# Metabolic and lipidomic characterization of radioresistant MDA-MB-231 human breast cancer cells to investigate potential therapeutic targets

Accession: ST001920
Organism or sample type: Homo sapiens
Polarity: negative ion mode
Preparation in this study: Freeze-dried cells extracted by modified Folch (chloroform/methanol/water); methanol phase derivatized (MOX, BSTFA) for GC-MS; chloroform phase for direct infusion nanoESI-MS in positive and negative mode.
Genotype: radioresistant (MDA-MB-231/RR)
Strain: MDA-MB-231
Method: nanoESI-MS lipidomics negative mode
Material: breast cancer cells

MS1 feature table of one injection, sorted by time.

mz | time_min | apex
631.5 | 0.54 | 3.2e3
1040.5 | 0.55 | 4.3e3
624.3 | 0.55 | 3.6e3
836.8 | 0.55 | 3.4e3
599.5 | 0.55 | 3.3e3
1064.0 | 0.55 | 3.2e3
719.8 | 0.55 | 4.9e3
626.3 | 0.55 | 4.4e3
534.2 | 0.55 | 4.4e3
567.5 | 0.55 | 4.3e3
874.6 | 0.55 | 3.7e3
857.7 | 0.55 | 3.2e3
539.1 | 0.55 | 5.8e3
806.2 | 0.55 | 3.9e3
806.1 | 0.55 | 3.5e3
775.7 | 0.55 | 3.5e3
716.5 | 0.55 | 3.4e3
552.9 | 0.55 | 3.1e3
511.1 | 0.55 | 4.5e3
575.8 | 0.55 | 4.5e3
559.6 | 0.55 | 4.0e3
804.2 | 0.55 | 3.8e3
604.9 | 0.55 | 3.6e3
844.4 | 0.55 | 3.5e3
623.2 | 0.55 | 3.2e3
582.5 | 0.55 | 7.5e3
808.7 | 0.55 | 6.8e3
534.6 | 0.55 | 5.6e3
591.8 | 0.55 | 5.4e3
642.1 | 0.55 | 3.9e3
792.4 | 0.55 | 3.2e3
883.8 | 0.55 | 3.1e3
568.1 | 0.56 | 6.9e3
606.0 | 0.56 | 4.5e3
615.3 | 0.56 | 4.3e3
836.5 | 0.56 | 4.1e3
749.6 | 0.56 | 4.0e3
598.6 | 0.56 | 3.7e3
577.0 | 0.56 | 3.4e3
835.2 | 0.56 | 3.4e3
773.6 | 0.56 | 3.3e3
834.5 | 0.56 | 6.5e3
790.3 | 0.56 | 6.5e3
590.1 | 0.56 | 5.6e3
722.6 | 0.56 | 4.6e3
509.0 | 0.56 | 4.4e3
1067.4 | 0.56 | 4.3e3
1088.3 | 0.56 | 3.7e3
628.1 | 0.56 | 3.6e3
629.8 | 0.56 | 3.6e3
1060.7 | 0.56 | 3.2e3
806.7 | 0.56 | 5.8e3
617.2 | 0.56 | 5.4e3
539.4 | 0.56 | 4.5e3
831.5 | 0.56 | 4.1e3
577.5 | 0.56 | 4.0e3
1013.6 | 0.56 | 3.6e3
604.8 | 0.56 | 3.1e3
615.6 | 0.56 | 7.5e3
556.9 | 0.56 | 4.9e3
721.6 | 0.56 | 3.2e3
757.6 | 0.56 | 3.1e3
790.4 | 0.57 | 6.1e3
580.2 | 0.57 | 5.3e3
587.8 | 0.57 | 5.0e3
597.5 | 0.57 | 4.8e3
605.7 | 0.57 | 3.1e3
567.0 | 0.57 | 5.7e3
632.3 | 0.57 | 4.5e3
640.1 | 0.57 | 4.4e3
766.5 | 0.57 | 4.2e3
628.2 | 0.57 | 3.3e3
1044.4 | 0.57 | 3.1e3
587.3 | 0.57 | 6.8e3
596.3 | 0.57 | 6.7e3
614.1 | 0.57 | 5.6e3
593.3 | 0.57 | 5.4e3
818.1 | 0.57 | 4.2e3
600.6 | 0.57 | 3.8e3
557.7 | 0.57 | 3.8e3
1040.8 | 0.57 | 3.7e3
721.5 | 0.57 | 3.4e3
565.7 | 0.57 | 6.3e3
581.7 | 0.57 | 4.3e3
579.1 | 0.57 | 4.1e3
837.5 | 0.57 | 3.5e3
1029.9 | 0.57 | 3.0e3
551.1 | 0.57 | 4.2e3
567.8 | 0.57 | 4.0e3
1066.9 | 0.57 | 3.9e3
774.5 | 0.57 | 3.8e3
783.4 | 0.57 | 3.4e3
625.4 | 0.57 | 3.3e3
623.8 | 0.57 | 3.2e3
534.8 | 0.58 | 5.9e3
587.5 | 0.58 | 5.0e3
835.5 | 0.58 | 4.5e3
722.5 | 0.58 | 3.9e3
538.1 | 0.58 | 5.7e3
819.4 | 0.58 | 4.2e3
